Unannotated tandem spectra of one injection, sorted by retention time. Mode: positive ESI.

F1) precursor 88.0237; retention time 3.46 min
Low, 0-8%: 72.098
Mid, 8-33%: 60.045
High, 33-100%: 70.066, 71.013

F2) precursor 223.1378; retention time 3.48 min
Low, 0-8%: 158.970, 174.985, 181.986, 212.096
Mid, 8-33%: 194.991
High, 33-100%: 72.081, 176.981, 199.997

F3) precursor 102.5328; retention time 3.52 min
Mid, 8-33%: 70.013, 88.024
High, 33-100%: 56.966, 79.018

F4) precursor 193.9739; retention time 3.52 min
Mid, 8-33%: 58.066, 107.049
High, 33-100%: 135.044

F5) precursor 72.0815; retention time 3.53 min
Low, 0-8%: 56.050
Mid, 8-33%: 57.058
High, 33-100%: 55.055, 72.081

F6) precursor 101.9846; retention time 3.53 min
Mid, 8-33%: 70.013, 88.024
High, 33-100%: 56.965, 79.018

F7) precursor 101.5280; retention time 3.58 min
Mid, 8-33%: 70.013, 88.024
High, 33-100%: 56.965, 79.018

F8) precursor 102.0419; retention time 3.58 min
Mid, 8-33%: 70.013, 88.024
High, 33-100%: 56.965, 79.018

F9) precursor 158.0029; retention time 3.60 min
Low, 0-8%: 56.965, 120.024, 130.008
Mid, 8-33%: 78.998, 148.019
High, 33-100%: 97.008, 106.992, 125.003

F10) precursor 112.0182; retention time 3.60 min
Low, 0-8%: 93.984
Mid, 8-33%: 61.040, 70.942
High, 33-100%: 56.965, 68.008, 77.013, 86.018, 89.002, 98.007

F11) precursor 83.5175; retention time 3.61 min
Mid, 8-33%: 60.791, 68.795
High, 33-100%: 55.055, 56.050

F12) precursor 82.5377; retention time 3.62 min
Mid, 8-33%: 80.035
High, 33-100%: 55.055, 56.965, 71.030

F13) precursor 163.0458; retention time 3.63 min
Low, 0-8%: 84.960, 98.956, 105.034, 122.019, 138.034
Mid, 8-33%: 80.946, 116.966
High, 33-100%: 139.982, 140.030, 163.046

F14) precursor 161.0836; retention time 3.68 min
Low, 0-8%: 60.958, 69.070, 72.081, 72.938, 78.950, 88.953, 95.086, 96.042, 105.070, 113.964, 119.957, 120.024, 128.019, 137.968, 161.082
Mid, 8-33%: 56.965, 84.960, 114.971, 137.987
High, 33-100%: 138.034

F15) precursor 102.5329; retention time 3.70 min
Mid, 8-33%: 70.013, 88.024
High, 33-100%: 56.965, 79.018

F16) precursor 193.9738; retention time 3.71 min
Mid, 8-33%: 58.066, 107.049
High, 33-100%: 135.044

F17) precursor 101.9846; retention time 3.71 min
Mid, 8-33%: 70.013, 88.024
High, 33-100%: 56.965, 79.018

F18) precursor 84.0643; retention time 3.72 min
Low, 0-8%: 57.071, 67.055
High, 33-100%: 56.050

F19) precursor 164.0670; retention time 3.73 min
Low, 0-8%: 56.965, 84.960, 107.049, 117.967, 118.066, 139.982, 140.030
Mid, 8-33%: 82.014, 118.035, 123.040, 140.982
High, 33-100%: 100.025, 141.025

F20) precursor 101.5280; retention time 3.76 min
Mid, 8-33%: 70.013, 88.023
High, 33-100%: 56.965, 79.018

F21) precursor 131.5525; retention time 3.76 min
Low, 0-8%: 78.998, 80.993, 104.009
Mid, 8-33%: 86.097, 97.008
High, 33-100%: 99.004, 122.019

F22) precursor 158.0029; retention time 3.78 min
Low, 0-8%: 56.966, 120.024, 158.003
Mid, 8-33%: 78.997, 130.008, 148.018
High, 33-100%: 97.008, 106.992, 125.003

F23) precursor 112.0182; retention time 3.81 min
Low, 0-8%: 70.942, 84.081, 96.887
Mid, 8-33%: 61.040, 86.018
High, 33-100%: 56.966, 68.008, 77.013, 89.002, 98.008

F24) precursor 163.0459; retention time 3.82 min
Low, 0-8%: 84.960, 98.956, 105.034, 122.019, 138.034
Mid, 8-33%: 80.946, 116.966
High, 33-100%: 139.982, 140.030, 163.046

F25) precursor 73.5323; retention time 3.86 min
Low, 0-8%: 55.403, 57.046, 66.749
Mid, 8-33%: 56.058, 71.044
High, 33-100%: 56.050, 57.034

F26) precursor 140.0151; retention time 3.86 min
Low, 0-8%: 80.946, 116.973
Mid, 8-33%: 56.965, 114.089, 116.965
High, 33-100%: 74.097

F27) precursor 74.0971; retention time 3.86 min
Low, 0-8%: 57.071, 61.902, 72.421
Mid, 8-33%: 57.034
High, 33-100%: 56.050, 74.097

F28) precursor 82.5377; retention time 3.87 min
Mid, 8-33%: 50.684, 68.538, 72.390, 76.516
High, 33-100%: 55.055, 56.966, 71.030

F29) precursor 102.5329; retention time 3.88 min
Mid, 8-33%: 70.013, 88.024
High, 33-100%: 56.966, 79.018

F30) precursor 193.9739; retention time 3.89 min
Mid, 8-33%: 58.066, 107.049
High, 33-100%: 135.044

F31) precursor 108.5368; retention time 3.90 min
Low, 0-8%: 61.092, 96.112
Mid, 8-33%: 56.966, 77.001
High, 33-100%: 67.055, 86.007

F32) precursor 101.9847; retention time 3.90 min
Mid, 8-33%: 70.013, 88.023
High, 33-100%: 56.965, 79.018

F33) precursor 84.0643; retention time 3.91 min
Low, 0-8%: 57.070
High, 33-100%: 56.050

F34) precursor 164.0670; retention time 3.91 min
Low, 0-8%: 117.966, 140.982
Mid, 8-33%: 82.014, 118.035, 123.040, 140.030
High, 33-100%: 100.025, 141.025

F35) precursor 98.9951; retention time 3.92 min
Low, 0-8%: 87.004
Mid, 8-33%: 71.050
High, 33-100%: 56.965

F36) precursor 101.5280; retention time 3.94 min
Mid, 8-33%: 70.013, 88.024
High, 33-100%: 56.965, 79.018

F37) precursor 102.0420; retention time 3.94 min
Mid, 8-33%: 70.013, 88.024
High, 33-100%: 56.966, 79.018

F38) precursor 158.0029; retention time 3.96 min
Low, 0-8%: 56.966, 120.024
Mid, 8-33%: 78.998, 130.008, 148.019
High, 33-100%: 97.008, 106.992, 125.003

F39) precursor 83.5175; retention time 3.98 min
Mid, 8-33%: 54.590, 73.740, 78.986
High, 33-100%: 56.050

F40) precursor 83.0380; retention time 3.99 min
High, 33-100%: 55.055, 65.963, 71.058, 71.061

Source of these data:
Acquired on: Q Exactive Plus
Run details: state: OK; setting: city: Midwest City; extract: methanol/dichloromethane/ethyl acetate/acetonitrile 1:1:1:1; method: C18 reverse phase, positive mode, Q Exactive Plus; material: backyard soil
Project: Universtiy of Oklahoma USA soils 2019
